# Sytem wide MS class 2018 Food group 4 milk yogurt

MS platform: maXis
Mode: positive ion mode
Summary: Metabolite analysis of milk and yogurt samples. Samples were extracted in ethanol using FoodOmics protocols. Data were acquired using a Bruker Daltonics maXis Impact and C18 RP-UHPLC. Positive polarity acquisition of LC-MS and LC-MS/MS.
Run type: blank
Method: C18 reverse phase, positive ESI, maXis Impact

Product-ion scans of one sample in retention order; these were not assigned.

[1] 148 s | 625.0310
477.9886 5
540.0057 12
558.0165 5
622.0289 100
623.0321 18

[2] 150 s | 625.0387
477.9890 5
540.0055 13
558.0162 4
622.0291 100
623.0315 18

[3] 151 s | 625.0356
477.9882 5
540.0057 12
558.0176 4
622.0290 100
623.0320 17

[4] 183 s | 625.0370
477.9892 5
540.0056 12
558.0165 5
622.0291 100
623.0317 18

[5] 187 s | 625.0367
477.9892 4
540.0056 12
558.0175 4
622.0288 100
623.0320 17

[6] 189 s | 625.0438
477.9888 5
540.0055 12
558.0166 4
622.0286 100
623.0311 19

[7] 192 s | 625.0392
477.9886 4
540.0059 11
622.0290 100
623.0312 17

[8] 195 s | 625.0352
477.9902 4
540.0064 10
622.0291 100
623.0323 18

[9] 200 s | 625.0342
477.9884 5
540.0064 12
558.0173 5
622.0292 100
623.0323 18

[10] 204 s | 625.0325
477.9899 5
540.0062 11
558.0167 4
622.0290 100
623.0321 18

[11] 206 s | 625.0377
477.9886 4
540.0056 11
622.0289 100
623.0314 17

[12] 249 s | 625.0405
477.9896 5
540.0060 12
558.0165 5
622.0291 100
623.0320 18

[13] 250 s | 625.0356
477.9889 5
540.0063 12
558.0165 5
622.0289 100
623.0317 18

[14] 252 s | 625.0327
477.9886 4
540.0057 11
622.0291 100
623.0322 18

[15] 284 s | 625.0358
477.9889 4
540.0061 11
558.0159 4
622.0288 100
623.0323 19

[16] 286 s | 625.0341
477.9890 5
540.0059 12
558.0157 5
622.0287 100
623.0318 18

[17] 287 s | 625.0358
477.9883 4
540.0057 13
558.0167 4
622.0286 100
623.0319 17

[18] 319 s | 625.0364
477.9882 4
540.0065 11
622.0292 100
623.0320 17

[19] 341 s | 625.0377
477.9882 4
540.0060 12
558.0161 5
622.0287 100
623.0319 18

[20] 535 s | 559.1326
357.0726 3
559.1310 100

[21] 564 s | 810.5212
146.9802 7
184.0726 100
185.0834 6
207.9979 44
603.5354 9
606.5500 5
625.5170 8
633.5120 10
808.5784 5
810.5182 9

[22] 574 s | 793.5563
184.0744 15
247.2438 5
265.2553 5
267.2627 6
339.2957 8
356.2950 6
604.5414 18
605.5485 100
606.5561 50
607.5607 9
651.5351 55
652.5374 25
653.5402 12
655.5628 9
659.5319 6
725.5513 9

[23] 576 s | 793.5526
121.1021 7
184.0727 7
247.2419 5
265.2545 6
267.2658 10
339.2844 5
341.3011 6
352.2888 5
356.2935 6
603.5350 5
604.5380 15
605.5521 100
606.5536 38
607.5533 14
633.4968 5
651.5332 76
652.5416 30
655.5740 7
666.4778 6

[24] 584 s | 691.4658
80.9485 6
184.0729 100
495.4374 4
549.4882 27
550.4970 15
633.5082 25
634.5179 10

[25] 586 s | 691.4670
184.0730 100
185.0765 9
549.4904 15
550.4941 15
633.5067 16
634.5068 5

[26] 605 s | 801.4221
184.0732 50
405.2995 8
523.4734 11
621.4971 6
633.5074 100
634.5117 52
635.5155 7
659.5198 38
660.4681 5
660.5263 19
685.5444 5

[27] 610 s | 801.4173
184.0721 28
355.2859 10
377.2641 7
383.3174 5
523.4769 13
545.4554 6
633.5059 100
634.5103 49
635.5104 9
659.5199 29
660.5285 16

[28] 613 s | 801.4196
184.0727 14
355.2856 5
377.2702 5
383.3161 4
523.4699 6
633.5086 100
634.5106 48
635.5102 15
659.5231 23
660.5278 7

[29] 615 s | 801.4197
184.0739 6
355.2843 7
383.3152 4
405.3006 5
523.4767 5
633.5074 100
634.5116 54
635.5151 11
659.5229 18
660.5283 9

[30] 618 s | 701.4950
184.0735 100
355.2867 5
523.4718 5
563.4974 11
633.5062 54
634.5108 23

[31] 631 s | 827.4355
355.2821 5
409.3326 6
549.4853 4
659.5219 100
660.5262 56
661.5276 16

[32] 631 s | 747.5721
184.0730 16
265.2507 10
308.2941 10
603.5349 12
605.5511 100
606.5519 42
607.5502 8
633.5163 10
634.5145 7
745.6115 5

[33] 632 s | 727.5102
184.0715 14
355.2854 8
542.4887 6
549.4911 10
571.4775 6
589.5205 7
659.5219 100
660.5248 41
661.5419 8

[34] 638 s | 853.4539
173.9877 13
215.9998 9
305.9787 6
659.5258 11
660.5251 6
685.5405 100
686.5428 72
687.5420 11
711.5593 5
782.5656 4

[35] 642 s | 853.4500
173.9873 5
216.0004 10
305.9787 5
405.2984 4
575.5121 5
659.5132 6
660.5255 4
685.5397 100
686.5403 48
687.5458 12
711.5507 8

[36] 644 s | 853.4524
173.9889 5
215.9996 6
216.9216 4
575.5090 7
685.5377 100
686.5416 58
687.5481 17
711.5607 4
712.5689 4

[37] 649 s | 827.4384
355.2822 5
549.4846 6
659.5204 100
660.5283 52
661.5256 15
685.5363 44
686.5415 24
711.5623 16
712.5605 16

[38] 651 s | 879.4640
173.9897 12
215.9991 10
429.2950 7
685.5355 5
686.5405 6
711.5540 100
712.5566 42
713.5588 12

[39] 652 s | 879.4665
173.9876 4
215.9988 5
407.3191 6
431.3110 5
685.5376 4
711.5544 100
712.5578 53
713.5597 11

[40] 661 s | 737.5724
184.0736 100
437.3658 5
734.5661 10
735.5559 6
737.5674 41

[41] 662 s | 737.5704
184.0721 100
185.0772 5
619.5309 9
734.5626 10
737.5715 44

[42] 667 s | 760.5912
184.0726 100
185.0779 9
321.2397 6
619.5340 11
645.5086 5
645.5477 6
647.5195 5
757.5339 5
757.5955 19
758.6082 7

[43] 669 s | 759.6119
146.9830 9
184.0736 85
295.8966 5
321.2379 10
531.4036 6
619.5290 12
620.5262 16
645.5387 7
647.5137 5
756.5439 20
757.0237 9
757.5931 28
759.6116 100

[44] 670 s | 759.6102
146.9831 8
184.0722 64
321.2395 18
531.4062 4
559.4329 4
619.5305 12
620.5333 12
645.5372 5
647.5231 4
756.5300 10
757.0293 4
757.5945 23
759.6123 100

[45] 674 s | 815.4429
173.9881 12
216.0010 11
216.9213 5
537.4820 8
619.5353 6
645.5425 31
646.5488 8
647.5219 100
648.5225 36
649.5281 13
673.5400 6
759.6062 6

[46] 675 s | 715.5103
645.5450 46
646.5506 19
647.5203 100
648.5271 61
649.5400 11
711.5444 5
712.5497 21
713.5589 13

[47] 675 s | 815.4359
173.9899 6
383.3099 5
391.2845 6
645.5428 26
646.5493 14
647.5216 100
648.5274 36
649.5306 10
650.5421 5
673.5355 6
759.6061 6
813.6423 5

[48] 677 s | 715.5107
369.3012 6
411.3481 5
509.4616 8
559.4696 6
645.5419 63
646.5446 21
647.5225 100
648.5267 35
649.5290 7
712.5554 21
713.5605 6

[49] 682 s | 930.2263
299.0572 3
301.0572 4
355.0713 3
356.0687 4
357.0741 6
645.5365 3
647.5269 3
673.5433 6
930.2259 100

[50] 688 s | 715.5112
369.3055 6
537.4919 10
647.5215 100
648.5266 49
649.5347 11
712.5521 5

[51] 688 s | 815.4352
184.0708 4
369.3000 6
647.5233 100
648.5239 47
649.5269 16
811.6426 10
812.6502 8
